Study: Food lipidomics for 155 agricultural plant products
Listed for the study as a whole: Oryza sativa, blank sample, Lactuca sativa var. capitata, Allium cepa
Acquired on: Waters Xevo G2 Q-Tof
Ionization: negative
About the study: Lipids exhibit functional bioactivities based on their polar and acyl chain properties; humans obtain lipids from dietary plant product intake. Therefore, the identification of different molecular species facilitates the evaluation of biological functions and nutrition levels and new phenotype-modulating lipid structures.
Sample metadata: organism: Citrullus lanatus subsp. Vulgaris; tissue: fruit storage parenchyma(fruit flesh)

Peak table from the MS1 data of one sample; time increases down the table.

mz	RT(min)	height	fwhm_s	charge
221.8463	9.94	2.9e2	2	-
693.4568	9.94	2.6e2	2	-
146.9617	9.95	3.1e2	2	-
134.0385	9.95	2.3e2	5	-
187.9398	9.95	2.7e2	2	-
257.8194	9.96	3.2e2	4	-
110.0364	9.96	1.6e2	2	-
204.9295	9.96	1.5e2	4	-
219.8447	9.97	4.6e2	5	-
142.8802	9.97	2.8e2	5	-
144.8843	9.97	3.8e2	2	-
669.4471	9.98	2.5e2	4	-
144.8790	9.98	4.2e2	4	-
221.8420	9.99	2.0e2	1	-
255.8170	9.99	1.7e2	3	-
199.8048	10.00	3.6e2	5	-
169.8740	10.00	1.8e2	3	-
148.0498	10.00	1.7e2	4	-
123.0575	10.00	3.3e2	2	-
691.4189	10.00	2.7e2	2	-
319.2338	10.00	3.2e2	2	-
243.8992	10.01	2.6e2	2	-
137.0097	10.01	1.6e2	5	-
204.9337	10.01	1.7e2	3	-
106.0385	10.03	3.4e2	1	-
300.2028	10.04	2.3e2	2	-
100.9331	10.04	3.8e2	2	-
121.0394	10.05	2.5e2	1	-
201.9575	10.05	1.8e2	3	-
322.7140	10.05	3.8e2	8	-
137.0318	10.05	2.8e2	1	-
123.0527	10.05	1.6e2	3	-
320.7125	10.06	3.8e2	4	-
124.0522	10.06	2.7e2	2	-
125.0345	10.06	1.9e2	4	-
146.8772	10.06	1.7e2	2	-
199.8018	10.07	2.7e2	2	-
142.8799	10.08	3.7e2	2	-
245.8939	10.08	1.9e2	3	-
181.9364	10.08	1.7e2	2	-
